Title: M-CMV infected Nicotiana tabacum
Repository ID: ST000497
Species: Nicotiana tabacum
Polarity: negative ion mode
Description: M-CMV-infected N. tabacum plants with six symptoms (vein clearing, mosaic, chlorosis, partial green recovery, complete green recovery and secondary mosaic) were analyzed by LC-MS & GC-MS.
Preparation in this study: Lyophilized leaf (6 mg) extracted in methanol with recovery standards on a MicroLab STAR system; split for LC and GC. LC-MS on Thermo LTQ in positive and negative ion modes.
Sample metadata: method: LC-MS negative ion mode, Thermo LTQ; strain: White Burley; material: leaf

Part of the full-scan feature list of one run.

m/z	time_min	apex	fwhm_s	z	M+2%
478.6	5.28	1.3e3	3	-	-
557.5	5.28	1.2e3	5	-	-
716.8	5.28	9.4e2	3	-	-
274.3	5.29	3.0e3	2	-	-
275.3	5.29	1.0e3	5	-	-
340.1	5.29	5.3e3	2	-	-
338.4	5.29	3.5e3	4	-	-
607.0	5.29	2.0e3	4	-	-
611.4	5.29	2.0e3	3	-	-
390.3	5.29	1.3e3	7	-	-
233.4	5.30	5.2e3	2	-	-
172.3	5.30	4.9e3	29	-	-
308.3	5.30	4.4e3	3	-	-
874.5	5.30	3.9e3	6	-	-
372.4	5.30	2.5e3	11	-	-
930.1	5.30	2.3e3	3	-	-
570.3	5.30	1.5e3	4	-	-
596.8	5.31	6.1e3	3	1	-
365.4	5.31	5.9e3	2	1	-
358.3	5.31	5.8e3	3	-	-
352.4	5.31	5.5e3	3	-	-
868.3	5.31	4.6e3	11	-	-
871.3	5.31	3.7e3	4	-	-
778.2	5.31	3.5e3	4	-	-
382.6	5.31	3.0e3	2	-	-
710.5	5.31	3.0e3	3	1	-
629.0	5.31	2.8e3	2	-	-
709.4	5.31	2.5e3	3	-	-
362.4	5.31	1.8e3	4	-	-
609.0	5.31	1.7e3	2	-	-
929.2	5.31	1.6e3	5	-	-
890.4	5.31	8.7e2	3	-	-
657.3	5.32	5.2e3	3	-	-
704.8	5.32	4.8e3	3	-	-
680.7	5.32	3.5e3	4	1	-
439.4	5.32	2.6e3	6	-	-
830.5	5.32	2.3e3	9	-	-
507.6	5.32	1.7e3	7	-	-
683.5	5.32	1.6e3	2	-	-
656.5	5.32	1.6e3	4	-	-
956.4	5.32	1.1e3	3	-	-
285.4	5.32	5.9e3	4	1	-
225.3	5.32	5.2e3	2	-	-
710.9	5.32	1.8e3	4	-	-
880.0	5.32	1.2e3	9	-	-
591.7	5.32	1.2e3	7	-	-
693.7	5.32	1.2e3	5	-	-
207.3	5.33	2.7e3	4	-	-
237.3	5.33	2.5e3	5	-	-
226.3	5.33	2.3e3	10	-	-
904.3	5.33	1.4e3	3	-	-
768.9	5.33	1.3e3	3	-	-
867.8	5.34	5.1e3	3	-	-
392.2	5.34	4.6e3	5	-	-
595.4	5.34	4.5e3	5	-	-
815.9	5.34	3.0e3	4	-	-
429.4	5.34	3.0e3	4	-	-
970.7	5.34	2.6e3	3	-	-
612.6	5.34	2.5e3	4	1	-
316.6	5.34	2.5e3	5	-	-
863.5	5.34	2.1e3	2	-	-
866.4	5.34	2.0e3	5	-	-
829.5	5.34	1.9e3	8	-	-
503.5	5.34	1.3e3	6	-	-
273.3	5.34	1.1e3	6	-	-
458.8	5.35	5.5e3	4	-	-
802.3	5.35	5.4e3	16	-	-
808.4	5.35	5.4e3	18	1	-
746.8	5.35	4.9e3	2	1	27
871.6	5.35	4.6e3	4	-	-
634.3	5.35	4.2e3	3	-	-
731.0	5.35	3.5e3	3	-	-
178.5	5.35	3.1e3	7	-	-
272.4	5.35	2.7e3	10	-	-
669.6	5.35	2.6e3	5	-	-
883.4	5.35	2.6e3	6	-	-
420.5	5.35	2.3e3	7	-	-
694.6	5.35	1.6e3	5	-	-
687.5	5.35	1.2e3	10	-	-
926.6	5.35	1.2e3	5	-	-
397.5	5.35	5.7e3	5	-	-
361.4	5.35	5.3e3	3	-	-
360.5	5.35	4.9e3	6	-	-
305.4	5.35	4.3e3	2	-	-
675.9	5.35	3.2e3	4	-	-
582.5	5.35	2.1e3	2	-	-
324.3	5.35	1.9e3	5	-	-
781.4	5.35	1.9e3	11	-	-
275.3	5.35	1.6e3	4	-	-
703.8	5.35	1.4e3	4	-	-
451.5	5.35	1.2e3	4	-	-
539.6	5.35	9.8e2	4	-	-
396.9	5.36	4.6e3	6	-	-
111.2	5.36	3.0e3	21	-	-
203.2	5.36	1.7e3	3	-	-
402.3	5.36	1.6e3	4	-	-
379.7	5.36	1.6e3	4	-	-
599.4	5.36	1.6e3	2	-	-
664.7	5.36	1.6e3	3	-	-
583.1	5.36	1.1e3	8	-	-
371.3	5.37	3.3e3	7	-	-
408.4	5.37	1.8e3	3	-	-
715.7	5.37	1.2e3	7	-	-
877.8	5.37	1.2e3	5	-	-
642.7	5.37	5.6e3	2	-	-
395.1	5.37	5.4e3	3	-	-
904.0	5.37	2.5e3	4	1	-
474.7	5.37	2.4e3	3	-	-
550.5	5.37	1.6e3	3	-	-
263.3	5.38	5.4e3	3	1	-
577.5	5.38	4.6e3	4	-	-
251.4	5.38	3.9e3	1	-	-
431.4	5.38	3.0e3	4	-	-
296.4	5.38	2.2e3	3	-	-
779.1	5.38	2.2e3	3	-	-
465.3	5.38	1.9e3	3	-	-
666.9	5.38	1.9e3	4	-	-
840.1	5.38	1.5e3	4	-	-
708.8	5.38	1.3e3	4	-	-
685.3	5.38	1.3e3	4	-	-
632.7	5.39	4.7e3	6	-	-
627.6	5.39	4.2e3	3	-	-
481.4	5.39	4.1e3	2	1	-
777.7	5.39	2.9e3	3	-	-
608.7	5.39	2.5e3	3	-	-
342.8	5.39	2.2e3	3	-	-
666.0	5.39	2.1e3	3	-	-
416.4	5.39	1.8e3	4	-	-
696.8	5.39	1.3e3	5	-	-
891.4	5.39	1.1e3	4	-	-
411.4	5.40	5.8e3	7	-	-
792.3	5.40	4.9e3	9	1	-
505.6	5.40	4.8e3	15	-	-
352.5	5.40	4.0e3	4	-	-
420.8	5.40	2.3e3	4	-	-
499.4	5.40	1.9e3	2	-	-
154.2	5.40	1.5e3	17	-	-
931.2	5.40	1.3e3	5	-	-
878.7	5.40	1.0e3	6	-	-
641.7	5.40	5.2e3	5	-	-
586.5	5.40	4.7e3	2	-	-
815.5	5.40	4.5e3	3	-	-
473.5	5.40	4.1e3	8	-	-
599.5	5.40	3.1e3	1	-	-
579.8	5.40	3.0e3	15	-	-
609.7	5.40	2.7e3	10	-	-
432.5	5.40	2.6e3	4	-	-
695.3	5.40	2.0e3	4	-	-
553.4	5.40	2.0e3	3	-	-
909.9	5.40	1.5e3	6	-	-
625.0	5.40	1.4e3	2	-	-
557.6	5.40	1.0e3	3	-	-
707.7	5.40	1.0e3	4	-	-
787.8	5.40	9.2e2	2	-	-
770.9	5.41	4.7e3	7	-	-
338.4	5.41	4.4e3	4	-	-
391.3	5.41	3.6e3	4	-	-
871.3	5.41	3.3e3	3	-	-
523.4	5.41	3.0e3	11	-	-
379.0	5.41	2.5e3	4	-	-
175.1	5.41	2.3e3	26	-	-
364.6	5.41	2.1e3	4	-	-
901.6	5.41	2.0e3	3	-	-
515.5	5.41	1.8e3	4	-	-
851.7	5.41	1.6e3	4	-	-
653.6	5.42	6.1e3	2	-	-
795.6	5.42	2.2e3	9	-	-
497.4	5.42	1.2e3	3	-	-
483.4	5.42	1.2e3	2	-	-
944.8	5.42	1.1e3	3	-	-
328.6	5.42	5.1e3	3	-	-
276.6	5.42	4.4e3	3	-	-
223.2	5.42	2.0e3	12	-	-
917.5	5.42	1.3e3	2	-	-
366.8	5.42	1.0e3	4	-	-
286.3	5.43	4.6e3	2	-	-
400.1	5.43	3.6e3	5	-	-
570.2	5.43	1.5e3	3	-	-
581.3	5.43	1.3e3	5	-	-
595.6	5.44	6.0e3	7	-	-
855.5	5.44	6.0e3	2	-	-
441.5	5.44	4.5e3	1	-	-
817.2	5.44	4.3e3	3	-	-
319.5	5.44	3.2e3	9	-	-
674.6	5.44	2.7e3	3	-	-
656.8	5.44	6.0e3	6	-	-
409.2	5.44	5.1e3	2	-	-
776.7	5.44	3.5e3	11	-	-
322.5	5.44	3.5e3	2	-	-
829.8	5.44	2.4e3	3	-	-
687.3	5.44	1.6e3	3	-	-
904.5	5.44	1.5e3	2	-	-
809.3	5.45	2.8e3	7	-	-
487.6	5.45	2.7e3	20	-	-
754.7	5.45	1.7e3	5	-	-
174.1	5.45	1.5e3	8	-	-
864.2	5.45	1.4e3	4	-	-
193.2	5.45	1.4e3	4	-	-
188.2	5.45	1.0e3	4	-	-
485.4	5.46	4.1e3	2	-	-
280.7	5.46	3.3e3	3	-	-
379.5	5.46	2.8e3	5	-	-
527.5	5.46	2.0e3	3	-	-
810.7	5.46	1.7e3	3	-	-
503.6	5.46	1.6e3	14	-	-
529.5	5.46	1.4e3	3	-	-
813.1	5.46	1.2e3	3	-	-
667.3	5.47	6.0e3	3	-	-
871.6	5.47	4.5e3	3	-	-
625.5	5.47	3.9e3	9	-	-
775.7	5.47	3.4e3	7	-	-
511.5	5.47	3.1e3	3	1	-
263.4	5.47	3.1e3	2	-	-
780.5	5.47	2.8e3	4	-	-
610.7	5.47	4.3e3	5	-	-
628.8	5.47	4.1e3	7	1	-
691.7	5.47	2.5e3	10	-	-
867.0	5.47	2.4e3	5	-	-
673.9	5.47	2.3e3	3	-	-
455.3	5.48	6.3e3	2	-	-
328.8	5.48	5.7e3	5	-	-
138.1	5.48	4.6e3	53	-	-
642.7	5.48	4.4e3	21	-	-
608.9	5.48	3.5e3	7	-	-
679.7	5.48	3.3e3	9	-	-
617.7	5.48	2.7e3	11	-	-
429.3	5.48	2.7e3	5	-	-
675.7	5.48	2.5e3	4	-	-
678.7	5.48	2.4e3	3	-	-
685.0	5.48	2.3e3	3	-	-
408.2	5.48	2.3e3	8	-	-
247.2	5.48	2.1e3	2	-	-
877.7	5.48	2.0e3	3	-	-
200.3	5.48	1.8e3	6	-	-
426.8	5.48	1.7e3	4	-	-
792.6	5.49	5.4e3	8	-	-
354.6	5.49	4.9e3	9	-	-
464.7	5.49	4.2e3	5	-	-
676.8	5.49	3.2e3	4	-	-
880.3	5.49	3.1e3	4	-	-
823.3	5.49	2.4e3	19	-	-
463.7	5.49	2.3e3	9	-	-
383.0	5.49	1.6e3	3	-	-
261.3	5.49	1.5e3	4	-	-
613.7	5.49	1.0e3	3	-	-
869.3	5.49	6.0e3	14	-	-
665.1	5.49	4.5e3	9	-	-
594.8	5.49	4.4e3	11	-	-
555.5	5.49	3.2e3	3	-	-
826.5	5.49	2.2e3	6	-	-
764.8	5.49	1.0e3	4	-	-
249.4	5.50	4.5e3	3	-	-
828.3	5.50	4.4e3	4	-	-
111.1	5.50	2.9e3	3	-	-
369.5	5.50	2.6e3	9	-	-
497.5	5.50	2.1e3	6	-	-
697.6	5.50	1.9e3	3	-	-
580.8	5.50	1.8e3	3	-	-
927.4	5.50	1.7e3	3	-	-
783.8	5.50	1.7e3	5	-	-
427.5	5.50	1.7e3	4	-	-
812.7	5.50	1.3e3	4	-	-
211.2	5.50	1.3e3	4	-	-
794.5	5.51	6.1e3	7	-	-
372.6	5.51	6.0e3	4	-	-
423.5	5.51	5.8e3	6	-	-
258.3	5.51	3.1e3	2	-	-
474.8	5.51	2.7e3	6	-	-
395.5	5.51	2.5e3	7	-	-
733.7	5.51	2.4e3	7	1	-
226.3	5.51	2.3e3	8	-	-
701.0	5.51	2.3e3	3	-	-
627.0	5.51	2.3e3	4	-	-
356.0	5.51	2.1e3	5	-	-
335.7	5.51	1.8e3	2	-	-
425.5	5.51	1.8e3	11	-	-
324.5	5.51	1.4e3	2	-	-
583.2	5.51	1.4e3	2	-	-
439.6	5.51	1.2e3	3	-	-
694.7	5.52	4.2e3	5	-	-
609.3	5.52	3.9e3	5	-	-
726.5	5.52	3.8e3	4	-	-
674.8	5.52	3.2e3	7	-	-
689.1	5.52	2.7e3	3	-	-
970.8	5.52	2.6e3	2	-	-
839.7	5.52	2.0e3	6	-	-
582.0	5.52	1.9e3	5	-	-
755.7	5.52	1.8e3	6	-	-
896.3	5.52	1.7e3	4	-	-
747.7	5.52	1.7e3	5	-	-
713.6	5.52	1.4e3	10	-	-
495.5	5.52	5.7e3	2	-	-
681.9	5.52	3.1e3	7	-	-
867.4	5.52	2.8e3	2	-	-
386.5	5.52	2.6e3	5	-	-
838.3	5.52	1.9e3	12	-	-
160.2	5.52	1.7e3	6	-	-
265.3	5.52	1.3e3	2	-	-
780.3	5.53	5.5e3	3	-	-
607.8	5.53	5.2e3	8	-	-
657.9	5.53	3.7e3	10	-	-
673.7	5.53	3.1e3	13	-	-
840.7	5.53	3.0e3	5	-	-
641.2	5.53	2.9e3	6	-	-
577.7	5.53	2.5e3	5	-	-
904.0	5.53	2.4e3	6	1	-
691.2	5.53	2.3e3	5	-	-
493.6	5.53	2.0e3	16	-	-
908.3	5.53	1.6e3	4	-	-
85.0	5.53	1.6e3	12	-	-
779.6	5.54	5.3e3	4	-	-
698.7	5.54	4.1e3	8	-	-
109.0	5.54	4.0e3	25	-	-
830.4	5.54	3.9e3	6	-	-
720.7	5.54	3.4e3	4	-	-
795.4	5.54	3.0e3	6	-	-
903.1	5.54	2.5e3	2	-	-
765.6	5.54	2.3e3	4	-	-
909.7	5.54	2.3e3	3	-	-
437.5	5.54	2.1e3	12	-	-
264.3	5.54	2.1e3	4	-	-
546.8	5.54	6.0e3	3	-	-
243.3	5.54	3.3e3	5	-	-
478.6	5.54	2.1e3	18	-	-
605.8	5.54	1.9e3	3	-	-
310.5	5.54	1.9e3	9	-	-
368.5	5.54	1.6e3	3	-	-
682.9	5.55	3.8e3	9	-	-
687.5	5.55	2.7e3	2	-	-
890.6	5.55	2.4e3	7	-	-
894.4	5.55	2.3e3	3	-	-
365.4	5.55	1.7e3	7	-	-
907.0	5.55	1.7e3	3	-	-
852.2	5.55	1.3e3	4	-	-
411.3	5.56	4.7e3	5	-	-
625.1	5.56	3.4e3	7	-	-
590.7	5.56	2.8e3	4	-	-
788.0	5.56	2.1e3	3	-	-
696.9	5.56	2.0e3	5	-	-
94.0	5.56	1.6e3	5	-	-
416.4	5.56	1.4e3	4	-	-
407.3	5.56	6.4e3	6	-	-
118.2	5.56	4.0e3	3	-	-
367.6	5.56	3.9e3	5	-	-
587.7	5.56	3.8e3	5	-	-
689.8	5.56	3.5e3	3	-	-
381.5	5.56	3.5e3	3	-	-
409.3	5.56	3.1e3	3	-	-
926.9	5.56	2.3e3	6	-	-
930.0	5.56	2.1e3	10	-	-
368.8	5.56	2.1e3	7	-	-
250.4	5.56	1.9e3	10	-	-
225.2	5.56	1.7e3	17	-	-
715.7	5.56	1.6e3	4	-	-
878.5	5.56	1.3e3	2	-	-
654.6	5.57	4.5e3	4	-	-
623.9	5.57	3.8e3	4	-	-
777.9	5.57	3.7e3	2	-	-
303.4	5.57	3.7e3	2	-	-
370.8	5.57	3.5e3	4	-	-
681.5	5.57	2.8e3	5	-	-
808.7	5.57	2.7e3	4	-	-
703.6	5.57	1.9e3	9	-	-
678.5	5.57	1.7e3	5	-	-
592.1	5.58	5.3e3	5	-	-
538.7	5.58	4.8e3	9	1	-
677.1	5.58	4.8e3	10	-	-
894.2	5.58	3.2e3	5	-	-
413.0	5.58	3.1e3	2	-	-
747.9	5.58	2.9e3	4	-	-
197.2	5.58	2.0e3	8	-	-
598.2	5.58	1.9e3	4	-	-
686.8	5.58	1.7e3	5	-	-
609.7	5.59	3.1e3	3	-	-
722.0	5.59	2.5e3	2	-	-
708.7	5.59	1.8e3	2	-	-
421.5	5.59	1.5e3	6	-	-
601.3	5.59	5.3e3	2	-	-
701.5	5.59	5.2e3	2	1	-
919.0	5.59	4.7e3	2	-	-
640.6	5.59	4.6e3	4	-	-
671.7	5.59	3.4e3	5	1	-
626.3	5.59	3.3e3	5	-	-
729.7	5.59	2.8e3	10	-	-
781.5	5.59	2.8e3	5	-	-
688.6	5.59	2.6e3	2	-	-
180.1	5.59	2.6e3	16	-	-
926.1	5.59	2.5e3	2	-	-
810.7	5.59	2.5e3	6	-	-
523.6	5.59	2.4e3	8	-	-
742.6	5.59	2.3e3	5	-	-
629.6	5.59	2.2e3	7	-	-
813.7	5.59	2.0e3	4	-	-
432.6	5.59	1.9e3	4	-	-
630.6	5.59	1.8e3	6	-	-
668.5	5.60	6.1e3	18	-	-
521.7	5.60	5.3e3	21	-	-
666.0	5.60	4.7e3	6	-	-
496.6	5.60	4.6e3	3	-	-
509.4	5.60	4.1e3	2	-	-
